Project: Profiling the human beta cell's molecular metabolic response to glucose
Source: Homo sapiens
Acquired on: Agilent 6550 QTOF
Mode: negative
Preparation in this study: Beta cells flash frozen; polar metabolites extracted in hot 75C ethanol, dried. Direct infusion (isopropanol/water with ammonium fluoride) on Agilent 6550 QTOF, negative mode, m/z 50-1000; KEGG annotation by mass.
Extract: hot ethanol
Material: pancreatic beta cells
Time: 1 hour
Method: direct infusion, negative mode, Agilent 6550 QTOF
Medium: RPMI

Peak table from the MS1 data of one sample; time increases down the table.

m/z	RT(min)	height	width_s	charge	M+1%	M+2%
132.867	0.28	7.7e3	4	-	-	-
145.050	0.28	7.3e3	6	-	-	-
840.568	0.28	6.8e3	5	-	-	-
276.101	0.30	6.3e3	4	-	-	-
849.600	0.31	6.4e3	4	-	-	-
828.590	0.31	5.8e3	4	-	-	-
823.583	0.31	5.7e3	4	-	-	-
133.923	0.32	6.6e3	9	-	-	-
514.262	0.33	7.4e3	6	-	-	-
253.216	0.33	7.0e3	15	-	-	-
680.465	0.33	6.5e3	6	-	-	-
894.941	0.33	5.9e3	14	-	-	-
213.185	0.33	5.5e3	14	-	-	-
144.991	0.34	7.9e3	13	-	-	-
239.059	0.34	7.6e3	17	-	-	-
293.197	0.34	7.5e3	15	-	-	-
98.939	0.34	6.6e3	9	-	-	-
84.011	0.34	4.0e3	12	-	-	-
491.945	0.34	3.9e3	12	-	-	-
236.104	0.34	3.3e3	11	-	-	-
381.978	0.34	3.3e3	9	-	-	-
156.981	0.36	5.1e3	8	-	-	-
199.133	0.36	4.3e3	12	-	-	-
219.175	0.36	4.0e3	12	-	-	-
125.024	0.36	3.1e3	12	-	-	-
830.946	0.36	2.9e3	12	-	-	-
130.928	0.36	2.6e3	6	-	-	-
223.000	0.37	4.8e3	11	-	-	-
185.118	0.37	4.6e3	13	-	-	-
94.995	0.37	3.4e3	11	-	-	-
179.072	0.37	3.4e3	11	-	-	-
184.990	0.37	3.3e3	7	-	-	-
367.357	0.37	3.2e3	12	-	-	-
141.020	0.38	7.5e3	14	-	-	-
195.080	0.38	5.4e3	13	-	-	-
185.154	0.38	5.0e3	13	-	-	-
149.097	0.38	4.5e3	12	-	-	-
225.019	0.38	4.2e3	12	-	-	-
207.921	0.38	4.1e3	12	-	-	-
86.007	0.38	4.0e3	12	-	-	-
341.022	0.38	3.8e3	12	-	-	-
111.045	0.38	3.7e3	11	-	-	-
321.227	0.38	3.0e3	10	-	-	-
261.979	0.38	2.8e3	10	-	-	-
341.936	0.38	2.7e3	12	-	-	-
125.060	0.38	2.4e3	10	-	-	-
167.036	0.39	8.1e3	15	-	-	-
200.004	0.39	5.1e3	12	-	-	-
283.980	0.39	3.5e3	11	-	-	-
159.102	0.39	3.3e3	10	-	-	-
267.919	0.39	3.0e3	11	-	-	-
91.021	0.39	2.6e3	10	-	-	-
141.092	0.39	2.6e3	9	-	-	-
294.981	0.40	4.0e3	12	-	-	-
333.187	0.40	3.2e3	12	-	-	-
201.149	0.40	2.5e3	9	-	-	-
311.222	0.40	2.0e3	8	-	-	-
174.953	0.40	1.9e3	8	-	-	-
259.983	0.42	7.5e3	13	-	-	-
246.019	0.42	6.4e3	13	-	-	-
173.118	0.42	6.1e3	14	-	-	-
213.149	0.42	3.1e3	11	-	-	-
157.050	0.42	2.7e3	9	-	-	-
68.996	0.42	2.6e3	4	-	-	-
264.160	0.42	2.1e3	8	-	-	-
113.060	0.42	2.1e3	8	-	-	-
149.979	0.43	7.5e3	12	-	-	-
377.306	0.43	6.2e3	14	-	-	-
145.087	0.43	5.3e3	14	-	-	-
677.975	0.43	4.7e3	12	-	-	-
157.999	0.43	2.8e3	8	-	-	-
688.947	0.43	2.6e3	10	-	-	-
227.165	0.43	2.5e3	9	-	-	-
337.924	0.43	2.5e3	9	-	-	-
95.980	0.43	2.4e3	8	-	-	-
207.048	0.43	2.3e3	9	-	-	-
237.969	0.43	2.1e3	8	-	-	-
83.050	0.43	1.8e3	7	-	-	-
168.836	0.44	4.9e3	11	-	-	-
94.029	0.44	3.1e3	10	-	-	-
136.016	0.44	1.9e3	6	-	-	-
283.190	0.44	1.7e3	6	-	-	-
257.969	0.45	5.6e3	12	-	-	-
349.275	0.45	5.4e3	12	-	-	-
146.024	0.45	4.2e3	11	-	-	-
278.981	0.45	4.1e3	12	-	-	-
81.961	0.45	2.1e3	4	-	-	-
305.177	0.45	2.0e3	6	-	-	-
301.031	0.45	1.8e3	6	-	-	-
127.003	0.45	1.8e3	7	-	-	-
307.212	0.46	6.1e3	14	-	-	-
172.997	0.46	5.4e3	9	-	-	-
166.976	0.46	5.1e3	7	-	-	-
87.045	0.46	5.1e3	11	-	-	-
174.828	0.46	3.0e3	11	-	-	-
108.045	0.46	2.7e3	9	-	-	-
470.946	0.46	2.6e3	9	-	-	-
347.202	0.46	2.4e3	9	-	-	-
169.985	0.46	1.8e3	6	-	-	-
133.066	0.46	1.7e3	4	-	-	-
